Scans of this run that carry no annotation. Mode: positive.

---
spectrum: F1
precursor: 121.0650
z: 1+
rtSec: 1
peak_mz: [79.0548,81.0454,91.0548,93.0704,95.0496,103.0547,105.0703,121.0649]
y: [0.023,0.097,0.285,1.000,0.078,0.060,0.062,0.483]

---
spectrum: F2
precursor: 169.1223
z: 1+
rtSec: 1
peak_mz: [81.0706,83.9763,84.9604,93.0705,95.0861,107.0860,109.1016,111.0921,123.1172,133.1016,137.0949,151.1119,163.9867,169.1218]
y: [0.089,0.288,0.089,0.109,0.125,1.000,0.195,0.217,0.193,0.051,0.056,0.482,0.031,0.117]

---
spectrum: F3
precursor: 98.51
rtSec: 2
peak_mz: [77.9994,79.0548,81.0705,87.0047,90.9482,96.0101]
y: [0.161,0.022,0.179,1.000,0.066,0.081]

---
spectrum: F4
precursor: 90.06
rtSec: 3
peak_mz: [77.9994,78.9996,79.0186,84.9464,87.0047,88.0048]
y: [0.142,0.040,0.030,0.061,1.000,0.959]

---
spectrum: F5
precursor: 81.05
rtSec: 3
peak_mz: [79.0186,79.0550]
y: [0.072,1.000]

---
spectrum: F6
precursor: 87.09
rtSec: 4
peak_mz: [77.9995,85.0074,87.0924]
y: [0.024,0.123,1.000]

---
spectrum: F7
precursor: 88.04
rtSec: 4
peak_mz: [77.0019,85.0076,86.0071,88.0399]
y: [0.141,0.211,0.576,1.000]

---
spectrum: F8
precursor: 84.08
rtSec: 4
peak_mz: [82.0056]
y: [1.000]

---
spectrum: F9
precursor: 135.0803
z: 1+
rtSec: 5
peak_mz: [79.0550,87.0562,89.0604,91.0549,93.0452,93.0704,94.0531,95.0497,105.0703,107.0494,107.0860,109.0656,119.0605,135.0804]
y: [0.258,0.024,0.029,0.087,0.201,0.189,0.138,0.170,0.094,0.239,1.000,0.024,0.020,0.588]

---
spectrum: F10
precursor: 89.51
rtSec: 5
peak_mz: [75.4967,77.9994,87.0047,87.5061]
y: [0.056,0.300,1.000,0.032]

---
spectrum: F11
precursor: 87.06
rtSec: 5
peak_mz: [77.9994,85.0076]
y: [0.313,1.000]

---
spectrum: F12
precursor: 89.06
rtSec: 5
peak_mz: [77.9994,86.0071,87.0047]
y: [0.190,0.041,1.000]

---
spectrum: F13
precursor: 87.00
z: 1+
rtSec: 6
peak_mz: [76.0742,77.9995,85.0075]
y: [0.047,0.309,1.000]

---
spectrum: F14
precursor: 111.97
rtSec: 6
peak_mz: [79.9972,88.0050,88.9529,89.0026,95.0606,97.0101,98.0078,107.0014,111.9688]
y: [0.071,0.067,0.487,1.000,0.027,0.029,0.324,0.029,0.201]

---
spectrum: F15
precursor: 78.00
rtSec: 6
peak_mz: [75.4967,77.9995]
y: [1.000,0.648]

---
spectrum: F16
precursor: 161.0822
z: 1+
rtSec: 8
peak_mz: [79.0298,92.0501,93.0453,95.0610,96.0449,107.0610,111.0557,117.0704,119.0607,120.0560,121.0638,133.0652,134.0714,161.0826]
y: [0.123,0.068,0.407,0.119,0.127,0.035,0.059,0.051,0.145,0.714,0.209,0.041,0.124,1.000]

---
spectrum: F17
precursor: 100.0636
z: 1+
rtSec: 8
peak_mz: [82.0739,83.0862,85.0403]
y: [0.137,0.276,1.000]

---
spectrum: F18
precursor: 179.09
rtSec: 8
peak_mz: [95.0609,110.0715,120.0559,137.0823,161.0824,179.0929]
y: [0.185,0.020,0.030,1.000,0.036,0.150]

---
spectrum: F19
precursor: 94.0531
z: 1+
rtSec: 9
peak_mz: [79.0548,92.0583,94.0532]
y: [0.062,0.040,1.000]

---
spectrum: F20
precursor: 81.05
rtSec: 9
peak_mz: [79.0549]
y: [1.000]

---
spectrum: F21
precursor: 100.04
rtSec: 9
peak_mz: [78.9997,79.9972,83.0861,88.0048,89.0025,97.0100,98.0077]
y: [0.042,0.025,0.079,1.000,0.684,0.323,0.231]

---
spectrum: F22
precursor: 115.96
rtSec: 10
peak_mz: [75.0269,80.9455,92.9488,93.0372,113.9637]
y: [1.000,0.056,0.405,0.613,0.064]

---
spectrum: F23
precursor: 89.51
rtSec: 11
peak_mz: [75.4968,77.9995,87.0047,87.5062]
y: [0.057,0.311,1.000,0.025]

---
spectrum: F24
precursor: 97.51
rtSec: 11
peak_mz: [77.0020,79.0552,79.9496,86.0071,88.9528,90.9483,95.0122]
y: [0.223,0.030,0.059,1.000,0.102,0.348,0.056]

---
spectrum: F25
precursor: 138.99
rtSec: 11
peak_mz: [79.9496,83.0500,97.9599,114.9715,115.9705,116.9725,121.0288,121.1016,138.9862]
y: [0.268,0.029,0.119,0.028,1.000,0.146,0.103,0.023,0.665]

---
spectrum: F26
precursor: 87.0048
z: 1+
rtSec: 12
peak_mz: [77.9995,85.0076,87.0047]
y: [0.262,0.105,1.000]

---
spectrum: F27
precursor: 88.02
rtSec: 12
peak_mz: [77.0021,85.0074,86.0074,88.0223]
y: [0.221,0.194,1.000,0.139]

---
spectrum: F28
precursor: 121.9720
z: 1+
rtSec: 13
peak_mz: [80.9457,98.9561,116.9666]
y: [0.746,0.226,1.000]

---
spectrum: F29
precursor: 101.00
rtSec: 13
peak_mz: [82.9426,83.0498,84.0894,89.0026,90.0015,98.0079]
y: [0.035,1.000,0.024,0.431,0.074,0.204]

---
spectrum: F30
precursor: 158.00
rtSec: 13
peak_mz: [78.9978,97.0082,106.9925,111.9689,113.9642,125.0028,158.0032]
y: [0.112,0.227,0.866,0.068,0.038,1.000,0.036]

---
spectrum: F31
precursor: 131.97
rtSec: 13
peak_mz: [80.9933,86.0970,89.9405,90.9039,90.9408,90.9484,99.0038,107.9510,108.9141,108.9512,113.9642,121.9664,122.0197,125.9613]
y: [0.053,0.159,0.109,1.000,0.052,0.246,0.305,0.127,0.049,0.101,0.446,0.172,0.567,0.048]

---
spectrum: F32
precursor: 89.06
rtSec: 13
peak_mz: [77.9994,86.0069,87.0047]
y: [0.274,0.033,1.000]

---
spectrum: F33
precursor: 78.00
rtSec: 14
peak_mz: [75.4967,77.9995]
y: [1.000,0.561]

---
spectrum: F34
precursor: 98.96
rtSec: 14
peak_mz: [77.9994,80.9457,81.0706,87.0047,88.0048,90.9484,96.0099,97.0100,98.9562]
y: [0.174,0.161,0.205,1.000,0.073,0.072,0.074,0.037,0.052]

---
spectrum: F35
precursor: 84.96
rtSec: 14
peak_mz: [82.4767,84.9604]
y: [0.022,1.000]

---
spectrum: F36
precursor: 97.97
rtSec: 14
peak_mz: [77.9995,86.0073,87.0047,90.9483,96.0099]
y: [0.251,0.080,1.000,0.167,0.068]

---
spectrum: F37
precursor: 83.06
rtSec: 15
peak_mz: [80.0352,83.0609]
y: [0.438,1.000]

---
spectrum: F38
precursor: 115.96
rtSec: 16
peak_mz: [75.0268,79.9497,84.9604,88.0761,90.9486,92.9485,93.0372,98.0686]
y: [0.882,0.044,0.043,0.038,0.030,0.196,1.000,0.037]

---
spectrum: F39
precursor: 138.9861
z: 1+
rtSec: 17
peak_mz: [79.9496,83.0499,93.0704,97.9599,114.9713,115.9704,116.9726,121.0289,121.1013,138.9861]
y: [0.242,0.024,0.032,0.126,0.027,1.000,0.047,0.078,0.034,0.651]

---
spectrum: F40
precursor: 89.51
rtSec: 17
peak_mz: [77.9994,87.0047]
y: [0.283,1.000]

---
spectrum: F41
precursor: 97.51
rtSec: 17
peak_mz: [77.0022,79.0550,79.9496,86.0074,88.9530,90.9483,95.0121]
y: [0.239,0.100,0.115,1.000,0.048,0.404,0.042]

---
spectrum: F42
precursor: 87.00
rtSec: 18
peak_mz: [77.9995,78.9566,85.0075]
y: [1.000,0.150,0.776]

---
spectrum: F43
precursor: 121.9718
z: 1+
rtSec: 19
peak_mz: [80.9457,98.9561,116.9666]
y: [0.837,0.222,1.000]

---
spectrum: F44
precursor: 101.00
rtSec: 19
peak_mz: [82.9428,83.0498,83.0860,89.0026,90.0013,98.0077]
y: [0.035,1.000,0.027,0.157,0.029,0.029]

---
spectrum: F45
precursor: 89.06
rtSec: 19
peak_mz: [77.9995,86.0076,87.0047]
y: [0.255,0.037,1.000]

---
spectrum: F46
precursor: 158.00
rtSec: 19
peak_mz: [78.9977,97.0081,106.9924,111.9686,125.0028,158.0030]
y: [0.120,0.238,0.899,0.051,1.000,0.043]

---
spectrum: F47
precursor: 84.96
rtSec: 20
peak_mz: [84.9604,85.0290,85.0654]
y: [1.000,0.192,0.162]

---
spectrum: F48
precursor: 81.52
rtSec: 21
peak_mz: [79.0187,79.0550]
y: [0.662,1.000]

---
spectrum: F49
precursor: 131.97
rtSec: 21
peak_mz: [86.0969,89.9406,90.9038,90.9407,90.9483,99.0039,107.9510,108.9139,108.9513,113.9640,116.9663,121.9665,122.0196,125.9612]
y: [0.166,0.049,1.000,0.060,0.174,0.308,0.039,0.048,0.071,0.520,0.043,0.214,0.594,0.065]

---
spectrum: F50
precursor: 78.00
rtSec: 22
peak_mz: [75.4967,77.9994]
y: [1.000,0.271]

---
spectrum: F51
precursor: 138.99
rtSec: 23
peak_mz: [79.9496,83.0499,93.0705,95.0861,97.9599,114.9712,115.9704,116.9725,121.0288,121.1014,138.9861]
y: [0.258,0.023,0.024,0.022,0.102,0.033,1.000,0.059,0.102,0.031,0.729]

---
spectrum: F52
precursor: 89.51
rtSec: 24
peak_mz: [77.9994,87.0047]
y: [0.296,1.000]

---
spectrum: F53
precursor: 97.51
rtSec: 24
peak_mz: [77.0019,77.0055,79.0550,79.9497,86.0074,87.0706,88.9532,90.9483,95.0126]
y: [0.191,0.025,0.104,0.118,1.000,0.026,0.045,0.361,0.029]

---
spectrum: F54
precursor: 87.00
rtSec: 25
peak_mz: [77.9995]
y: [1.000]

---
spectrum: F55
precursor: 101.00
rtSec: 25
peak_mz: [82.9426,83.0498,89.0026,90.0013,98.0078]
y: [0.076,1.000,0.229,0.031,0.088]

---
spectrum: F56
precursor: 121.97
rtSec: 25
peak_mz: [80.9458,98.9562,116.9666]
y: [0.760,0.220,1.000]

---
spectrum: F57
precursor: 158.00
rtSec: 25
peak_mz: [78.9976,97.0082,106.9924,111.9689,113.9641,125.0028,158.0028]
y: [0.132,0.291,0.904,0.048,0.048,1.000,0.045]

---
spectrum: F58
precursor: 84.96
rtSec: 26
peak_mz: [84.9061,84.9604,85.0290,85.0517,85.0655]
y: [0.009,1.000,0.201,0.026,0.146]

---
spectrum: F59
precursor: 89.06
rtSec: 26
peak_mz: [77.9995,86.0075,87.0047]
y: [0.287,0.029,1.000]

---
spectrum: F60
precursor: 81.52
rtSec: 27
peak_mz: [79.0186,79.0549]
y: [0.578,1.000]

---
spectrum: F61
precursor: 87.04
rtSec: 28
peak_mz: [77.9995,85.0079]
y: [1.000,0.707]

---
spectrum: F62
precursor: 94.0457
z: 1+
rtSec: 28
peak_mz: [80.0350,82.0145,83.0465,92.0003]
y: [1.000,0.758,0.114,0.128]

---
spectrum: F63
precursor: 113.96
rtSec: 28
peak_mz: [79.0551,90.9483,91.0578,96.0813,108.9588]
y: [0.020,1.000,0.068,0.022,0.083]

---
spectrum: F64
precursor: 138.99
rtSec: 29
peak_mz: [78.9952,79.0220,79.9496,88.0008,100.0102,108.0170,108.9969,109.0153,115.9705,117.0034,118.0020,121.0287,131.0076,138.9860]
y: [0.085,0.107,0.118,0.151,0.177,0.327,0.339,1.000,0.414,0.128,0.565,0.142,0.104,0.294]

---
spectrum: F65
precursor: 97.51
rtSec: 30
peak_mz: [76.9990,79.0219,86.0042,95.0094]
y: [0.503,0.077,1.000,0.222]

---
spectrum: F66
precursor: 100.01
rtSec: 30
peak_mz: [76.9990,78.9953,79.0219,83.0861,86.0042,87.0021,88.0006,88.0050,95.0094]
y: [0.455,0.054,0.062,0.203,1.000,0.028,0.136,0.028,0.230]

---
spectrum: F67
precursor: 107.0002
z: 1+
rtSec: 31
peak_mz: [76.9990,79.0218,79.0550,86.0042,91.0548,95.0094]
y: [0.424,0.071,0.234,1.000,0.045,0.200]

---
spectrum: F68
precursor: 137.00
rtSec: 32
peak_mz: [76.9989,79.0219,86.0042,95.0094,97.9949,107.0004,108.9952,116.0056,125.0107]
y: [0.144,0.034,0.241,0.040,0.053,0.452,0.038,1.000,0.056]

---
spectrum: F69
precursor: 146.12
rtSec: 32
peak_mz: [78.0141,79.0220,81.0179,87.0447,97.9949,107.0004,114.9861,115.9847,116.0056,123.9917,124.9906,125.0106,134.9199,146.1176]
y: [0.128,0.191,0.038,1.000,0.035,0.211,0.022,0.067,0.527,0.037,0.111,0.049,0.042,0.243]

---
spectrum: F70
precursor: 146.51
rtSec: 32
peak_mz: [76.9989,78.0141,79.0219,81.0177,84.0814,86.0042,87.0447,107.0004,115.9844,116.0056,117.0032,124.9904,125.0104,137.9185]
y: [0.032,0.125,0.182,0.029,0.047,0.044,1.000,0.225,0.044,0.562,0.056,0.075,0.047,0.040]

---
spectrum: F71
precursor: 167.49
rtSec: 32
peak_mz: [78.0141,79.0218,90.0059,99.0116,108.0169,114.9866,123.9916,129.0131,134.9563,138.0182,144.9879,150.0914,150.9511]
y: [0.154,0.068,0.031,0.187,0.866,0.039,0.025,0.352,0.076,1.000,0.099,0.046,0.083]

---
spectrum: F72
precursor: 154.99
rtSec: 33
peak_mz: [76.9285,78.0141,79.0220,81.0177,81.0706,92.0579,117.0034,118.0024,120.0530,124.9916,138.0632,147.9805,150.9511,152.9495]
y: [0.244,0.510,0.983,0.221,0.087,0.056,0.064,0.103,0.067,0.551,1.000,0.062,0.275,0.110]

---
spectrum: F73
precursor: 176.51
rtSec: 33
peak_mz: [76.9988,86.0042,97.9950,107.0004,107.9980,116.0056,117.0032,125.0108,137.0018,146.0070]
y: [0.026,0.031,0.048,0.403,0.045,1.000,0.104,0.063,0.051,0.089]

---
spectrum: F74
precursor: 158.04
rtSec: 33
peak_mz: [79.0219,80.0211,80.0253,107.0002,116.0056]
y: [1.000,0.237,0.696,0.034,0.083]

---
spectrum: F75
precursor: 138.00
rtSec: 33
peak_mz: [76.9989,77.9969,86.0042,87.0021,95.0094,99.9900,107.0004,107.9981,108.0169,108.9952,116.0056,117.0033,125.0107,126.0086]
y: [0.183,0.083,0.361,0.142,0.069,0.087,0.282,0.410,0.426,0.239,0.664,1.000,0.066,0.087]

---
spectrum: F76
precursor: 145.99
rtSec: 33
peak_mz: [78.0141,79.0219,81.0177,86.0041,87.0447,97.9954,107.0004,114.9867,115.9842,116.0056,123.9917,124.9899,125.0107,134.9199]
y: [0.148,0.300,0.042,0.066,1.000,0.042,0.325,0.060,0.121,0.844,0.083,0.185,0.096,0.083]

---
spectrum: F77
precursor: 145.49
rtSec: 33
peak_mz: [78.0141,79.0219,86.0042,87.0446,90.9482,105.9811,107.0004,114.9865,115.9842,116.0055,116.9095,123.9917,124.9902,134.9199]
y: [0.097,0.890,0.042,0.252,0.059,0.089,0.320,1.000,0.097,0.433,0.078,0.518,0.078,0.496]

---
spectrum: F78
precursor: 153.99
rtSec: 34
peak_mz: [78.0140,79.0219,81.0176,91.0548,114.9864,116.0057,117.0033,119.0494,123.0086,123.9921,124.0058,134.9199,137.0598,150.9512]
y: [0.057,1.000,0.050,0.053,0.041,0.061,0.064,0.055,0.052,0.037,0.077,0.037,0.835,0.570]

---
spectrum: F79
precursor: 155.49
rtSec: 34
peak_mz: [76.9286,78.0141,79.0218,81.0176,95.0610,110.0717,118.0020,124.9917,138.0630,147.9805,153.9495,153.9595]
y: [0.022,0.178,0.307,0.060,0.061,1.000,0.034,0.064,0.173,0.080,0.031,0.124]

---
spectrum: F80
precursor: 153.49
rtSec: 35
peak_mz: [78.0141,79.0219,101.0139,107.0004,109.0112,114.9864,116.0056,118.0162,123.0085,123.9917,134.9200,137.0598,141.0161,150.9512]
y: [0.048,1.000,0.054,0.149,0.139,0.046,0.278,0.029,0.274,0.029,0.035,0.110,0.031,0.571]

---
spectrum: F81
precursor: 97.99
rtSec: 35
peak_mz: [76.9990,79.0219,86.0042,95.0094]
y: [0.450,0.079,1.000,0.218]

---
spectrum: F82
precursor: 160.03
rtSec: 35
peak_mz: [79.0219,80.0212,80.0253,81.0177,82.0210,105.9810,114.9865,118.0020,123.9918,134.9197,144.9879,150.9512]
y: [1.000,0.207,0.689,0.929,0.667,0.032,0.257,0.044,0.263,0.028,0.260,0.162]

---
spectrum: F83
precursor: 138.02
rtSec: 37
peak_mz: [76.9989,77.9968,86.0042,87.0021,95.0093,99.9902,107.0004,107.9982,108.0169,108.9951,116.0056,117.0034,118.0003,126.0086]
y: [0.156,0.070,0.264,0.111,0.075,0.065,0.263,0.341,0.316,0.219,0.669,1.000,0.055,0.090]

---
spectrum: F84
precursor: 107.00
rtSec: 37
peak_mz: [76.9989,79.0219,79.0549,86.0042,91.0548,95.0094,107.0003]
y: [0.494,0.079,0.260,1.000,0.048,0.247,0.030]

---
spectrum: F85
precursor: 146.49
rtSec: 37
peak_mz: [76.9988,78.0141,79.0218,81.0177,86.0043,87.0446,97.9953,107.0004,115.9845,116.0057,117.0037,123.9916,124.9904,125.0112]
y: [0.041,0.095,0.204,0.123,0.108,0.233,0.076,0.284,0.085,1.000,0.079,0.096,0.116,0.085]

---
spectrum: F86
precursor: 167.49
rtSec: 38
peak_mz: [78.0141,79.0219,108.0170,114.9867,123.9918,129.0131,130.9823,134.9202,134.9563,138.0183,144.9878,144.9978,150.9512,152.9668]
y: [0.949,0.324,0.795,0.137,0.169,0.140,0.103,0.069,0.477,1.000,0.444,0.331,0.491,0.114]

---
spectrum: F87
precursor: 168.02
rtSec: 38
peak_mz: [78.0141,79.0219,99.0117,108.0170,114.9867,129.0131,130.9821,131.0072,134.9563,138.0183,144.9877,144.9977,150.0914,150.9512]
y: [0.177,0.077,0.083,0.758,0.034,0.173,0.100,0.106,0.082,1.000,0.068,0.331,0.050,0.092]

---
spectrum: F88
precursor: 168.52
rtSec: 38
peak_mz: [78.0141,79.0219,99.0117,108.0169,109.0152,129.0130,130.9821,131.0073,134.9561,138.0183,139.0165,144.9976,145.9859,150.9512]
y: [0.137,0.065,0.133,0.778,0.149,0.201,0.105,0.309,0.053,1.000,0.242,0.378,0.068,0.078]

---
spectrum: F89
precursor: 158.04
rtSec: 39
peak_mz: [79.0219,80.0212,80.0253,116.0057]
y: [1.000,0.217,0.671,0.039]

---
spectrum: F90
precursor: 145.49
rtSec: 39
peak_mz: [78.0140,79.0219,81.0177,86.0041,90.9482,105.9810,107.0004,114.9865,115.9841,116.0056,116.9095,123.9917,124.9899,134.9199]
y: [0.056,1.000,0.048,0.051,0.057,0.056,0.230,0.835,0.079,0.589,0.085,0.846,0.101,0.537]

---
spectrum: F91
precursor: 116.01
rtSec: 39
peak_mz: [75.0267,76.9990,86.0042,93.0372,95.0095,107.0005]
y: [0.727,0.628,1.000,0.814,0.163,0.464]

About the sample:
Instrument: Q Exactive
Preparation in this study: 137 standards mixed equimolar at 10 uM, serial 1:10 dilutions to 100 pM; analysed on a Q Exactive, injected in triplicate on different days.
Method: Q Exactive
Dose: 100 nM
Material: mixture of 137 standard compounds
Run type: standard
Study: 137 Standarts QE No Background
Accession: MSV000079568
